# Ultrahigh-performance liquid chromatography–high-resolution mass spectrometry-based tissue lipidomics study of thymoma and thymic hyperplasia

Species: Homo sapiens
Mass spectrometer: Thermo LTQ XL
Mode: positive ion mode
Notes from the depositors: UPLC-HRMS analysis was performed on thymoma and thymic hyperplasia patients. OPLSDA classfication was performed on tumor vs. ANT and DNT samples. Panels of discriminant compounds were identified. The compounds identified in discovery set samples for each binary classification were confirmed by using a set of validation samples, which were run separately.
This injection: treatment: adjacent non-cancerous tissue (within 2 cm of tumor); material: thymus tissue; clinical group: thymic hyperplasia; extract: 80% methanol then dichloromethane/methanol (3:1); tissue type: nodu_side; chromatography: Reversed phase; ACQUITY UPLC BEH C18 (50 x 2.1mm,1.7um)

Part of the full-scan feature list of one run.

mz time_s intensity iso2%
734.886 533 4.3e3 -
734.327 533 4.2e3 -
735.201 533 4.1e3 -
760.741 533 3.9e3 -
770.049 533 3.7e3 -
734.648 534 1.8e4 -
734.665 534 1.6e4 -
798.597 534 9.5e3 -
918.536 534 5.3e3 -
1149.838 534 5.0e3 -
801.566 534 4.6e3 -
759.067 534 3.5e3 -
734.515 535 2.6e4 14
735.623 535 1.3e4 -
734.403 535 6.4e3 -
731.639 535 5.8e3 -
768.550 536 3.7e4 -
734.524 536 2.9e4 12
273.493 536 9.4e3 -
730.537 536 6.8e3 -
761.471 536 4.9e3 -
734.285 536 3.5e3 -
760.535 536 3.8e4 -
760.639 536 3.3e4 18
760.495 536 1.2e4 -
761.492 536 6.8e3 -
618.011 536 4.5e3 -
760.553 537 7.0e4 9
761.567 537 5.3e4 -
760.622 537 5.2e4 18
731.630 537 6.0e3 -
734.359 537 5.6e3 -
186.854 537 5.1e3 -
760.290 537 4.9e3 -
782.565 538 3.2e4 -
877.553 538 9.6e3 -
190.399 538 6.8e3 -
760.345 538 6.3e3 -
429.176 538 6.2e3 -
944.537 538 5.2e3 -
965.640 538 4.5e3 -
763.026 538 4.2e3 -
158.117 538 4.1e3 -
190.148 539 1.5e4 -
763.608 539 1.4e4 -
198.715 539 8.9e3 -
760.359 539 6.8e3 -
760.375 539 6.6e3 -
190.274 539 4.5e3 -
770.557 539 4.4e3 -
761.444 539 4.2e3 -
760.956 539 4.0e3 -
761.806 539 3.6e3 -
761.004 539 3.5e3 -
796.066 539 3.4e3 -
994.552 539 3.3e3 -
810.651 540 1.9e4 -
198.712 540 7.2e3 -
760.789 540 6.3e3 -
760.823 540 5.7e3 -
198.710 540 5.6e3 -
760.836 540 5.3e3 -
760.656 541 2.6e4 -
760.509 541 1.8e4 -
760.382 541 5.9e3 -
761.677 541 5.1e3 -
761.556 542 3.3e4 -
734.540 542 2.9e4 -
876.550 542 1.7e4 -
196.834 542 1.5e4 -
795.570 542 9.6e3 -
760.439 542 8.2e3 -
926.566 542 8.2e3 -
848.554 542 8.2e3 -
965.624 542 5.5e3 -
609.591 542 5.4e3 -
811.702 542 4.4e3 -
760.853 542 4.3e3 -
1010.530 542 4.2e3 -
761.379 542 4.2e3 -
202.903 542 3.7e3 -
196.251 542 3.7e3 -
760.976 542 3.3e3 -
760.541 543 3.1e4 -
760.523 543 2.9e4 -
564.533 543 1.5e4 -
760.478 543 1.3e4 -
760.704 543 1.2e4 -
734.524 543 1.1e4 -
760.461 543 1.0e4 -
198.717 543 9.8e3 -
794.858 543 6.9e3 -
706.573 543 6.1e3 -
429.168 543 6.1e3 -
618.001 543 4.7e3 -
760.848 543 4.1e3 -
241.407 543 4.0e3 -
760.319 543 3.7e3 -
832.578 544 1.0e4 -
760.415 544 6.5e3 -
760.277 544 5.9e3 -
851.623 544 5.7e3 -
760.766 544 5.6e3 -
760.891 544 5.2e3 -
916.544 544 3.7e3 -
810.543 545 1.5e4 -
760.675 545 1.4e4 -
761.645 545 9.6e3 -
810.518 545 9.5e3 -
202.652 545 8.3e3 -
810.703 545 8.0e3 -
761.504 545 7.2e3 -
760.731 545 6.6e3 -
634.559 545 4.6e3 -
810.441 545 3.6e3 -
794.568 546 1.6e4 -
811.571 546 1.5e4 -
810.670 546 1.4e4 -
783.635 546 8.6e3 -
198.721 546 5.0e3 -
810.472 546 4.9e3 -
757.622 547 6.7e4 7
760.734 547 4.0e3 -
810.460 547 3.5e3 -
812.644 547 3.4e3 -
810.711 548 5.2e3 -
810.497 548 5.1e3 -
196.838 549 1.1e4 -
760.509 549 7.4e3 -
639.493 549 6.7e3 -
655.467 549 4.5e3 -
796.619 551 1.0e4 -
761.657 551 3.7e3 -
786.634 552 1.1e4 -
662.593 552 3.9e3 -
662.544 552 3.6e3 -
550.554 553 5.7e3 -
788.626 553 4.3e3 -
131.117 553 3.7e3 -
636.555 554 1.7e4 -
582.580 554 7.2e3 -
784.583 554 4.6e3 -
702.542 554 4.2e3 -
567.552 555 7.4e3 -
827.624 555 4.7e3 -
862.627 555 4.3e3 -
809.649 556 8.1e3 -
566.549 558 2.4e4 -
812.630 558 6.8e3 -
123.091 558 3.6e3 -
156.149 558 3.6e3 -
782.603 558 3.4e3 -
324.216 560 2.2e4 -
145.169 561 5.6e4 -
100.111 561 1.8e4 -
143.154 562 9.4e3 -
134.986 564 4.0e3 -
788.574 566 4.2e3 -
786.861 567 3.4e3 -
787.551 568 1.3e4 -
582.590 568 7.0e3 -
787.777 568 3.5e3 -
786.489 569 1.0e4 -
970.553 569 8.2e3 -
787.682 569 8.1e3 -
537.533 569 5.4e3 -
786.884 569 4.8e3 -
786.326 569 4.4e3 -
786.316 569 4.4e3 -
902.566 570 2.0e4 15
196.842 570 8.9e3 -
841.575 570 8.1e3 -
787.692 570 7.6e3 -
787.717 570 4.7e3 -
786.272 570 4.3e3 -
787.727 570 4.3e3 -
822.081 570 3.9e3 -
786.237 570 3.7e3 -
786.985 570 3.6e3 -
808.579 571 3.0e4 -
692.520 571 2.1e4 -
787.652 571 1.5e4 -
789.627 571 1.0e4 -
874.571 571 6.8e3 -
797.588 571 5.4e3 -
794.835 571 4.4e3 -
167.154 571 3.9e3 -
429.157 571 3.8e3 -
786.303 571 3.5e3 -
196.652 572 1.3e4 -
786.351 572 5.6e3 -
786.336 572 5.0e3 -
786.370 572 4.9e3 -
196.778 572 4.8e3 -
786.255 572 3.6e3 64
786.710 573 1.2e4 -
786.446 573 7.5e3 -
196.903 573 6.3e3 -
942.558 573 6.0e3 -
821.580 573 4.3e3 -
